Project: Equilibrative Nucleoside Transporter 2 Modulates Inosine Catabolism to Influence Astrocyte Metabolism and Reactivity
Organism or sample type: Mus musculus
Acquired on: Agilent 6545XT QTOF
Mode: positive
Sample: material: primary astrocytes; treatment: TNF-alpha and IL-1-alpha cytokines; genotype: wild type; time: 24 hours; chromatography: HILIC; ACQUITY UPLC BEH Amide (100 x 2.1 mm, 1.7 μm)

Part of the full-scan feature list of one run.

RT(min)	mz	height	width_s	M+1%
10.19	359.123	6.6e2	179	-
10.23	81.913	5.3e2	217	-
10.23	200.094	3.9e2	3	-
10.24	109.064	3.8e2	18	-
10.26	136.062	2.7e2	7	-
10.27	70.065	4.0e2	21	-
10.28	194.117	1.2e3	251	-
10.29	430.160	3.2e2	3	-
10.29	447.343	2.9e2	5	-
10.29	73.084	2.5e2	3	-
10.33	77.038	5.6e2	126	-
10.34	130.141	3.2e2	5	-
10.36	111.080	4.6e2	5	-
10.36	79.054	3.9e2	11	-
10.36	108.044	3.4e2	4	-
10.36	128.070	2.4e2	5	-
10.37	139.075	4.4e2	20	-
10.37	125.071	2.6e2	3	-
10.39	152.070	2.5e2	5	-
10.40	281.048	6.5e2	146	-
10.41	136.062	4.0e2	11	-
10.41	153.091	3.2e2	10	-
10.42	84.045	3.3e2	6	-
10.43	436.110	3.2e2	8	-
10.45	112.076	2.7e2	2	-
10.46	184.073	4.0e2	18	-
10.46	130.141	3.4e2	6	-
10.47	82.997	2.8e2	3	-
10.49	430.160	2.3e2	9	-
10.50	129.101	3.5e2	6	-
10.50	60.974	2.8e2	3	-
10.50	251.981	2.9e2	2	-
10.51	79.054	3.2e2	11	-
10.52	138.951	2.9e2	7	-
10.53	235.060	5.6e2	154	-
10.53	153.138	3.3e2	6	-
10.53	155.070	3.2e2	11	-
10.55	137.097	3.3e2	10	-
10.55	153.091	4.0e2	29	-
10.57	147.169	2.4e2	6	-
10.59	413.264	3.0e2	5	-
10.63	121.064	3.4e2	4	-
10.64	165.054	3.2e2	2	-
10.65	127.074	3.2e2	9	-
10.66	182.081	3.4e2	7	-
10.67	128.070	3.5e2	20	-
10.67	55.054	3.4e2	22	-
10.67	125.071	3.0e2	13	-
10.69	137.097	3.0e2	4	-
10.69	183.102	2.9e2	7	-
10.70	111.080	5.3e2	11	-
10.70	112.076	2.8e2	3	-
10.71	136.062	3.4e2	16	-
10.73	85.910	9.5e2	451	-
10.75	100.075	2.8e2	2	-
10.75	123.054	2.6e2	4	-
10.75	84.045	3.5e2	5	-
10.79	155.069	2.9e2	5	-
10.79	202.105	2.8e2	4	-
10.81	165.054	3.2e2	4	-
10.84	413.264	3.0e2	10	-
10.85	137.096	3.0e2	5	-
10.85	205.034	4.0e2	40	-
10.86	119.087	3.0e2	4	-
10.86	147.168	2.7e2	6	-
10.86	375.097	2.5e2	5	-
10.89	122.096	3.3e2	3	-
10.89	70.065	3.2e2	14	-
10.90	124.076	3.8e2	8	-
10.92	107.086	3.5e2	3	-
10.95	184.072	3.4e2	15	-
10.96	155.069	3.7e2	18	-
10.96	156.139	3.3e2	7	-
10.97	250.986	3.7e2	45	-
10.97	436.111	3.3e2	13	-
10.97	320.873	3.1e2	4	-
10.97	100.075	3.0e2	7	-
11.00	128.070	4.3e2	7	-
11.02	109.064	3.4e2	7	-
11.02	122.096	3.0e2	8	-
11.04	84.045	3.5e2	3	-
11.06	111.080	5.1e2	12	-
11.08	121.064	3.2e2	3	-
11.08	147.168	2.8e2	5	-
11.09	180.998	5.2e2	120	-
11.09	55.054	4.0e2	12	-
11.13	123.055	3.0e2	12	-
11.16	205.035	4.2e2	21	-
11.18	70.065	3.4e2	3	-
11.18	128.070	3.3e2	10	-
11.18	137.097	3.0e2	6	-
11.19	129.101	4.0e2	6	-
11.19	165.054	3.1e2	4	-
11.23	83.050	3.7e2	4	-
11.24	79.054	5.0e2	3	-
11.24	55.054	4.4e2	19	-
11.25	153.091	3.6e2	24	-
11.29	320.873	2.9e2	4	-
11.29	112.076	2.6e2	4	-
11.29	184.073	2.9e2	4	-
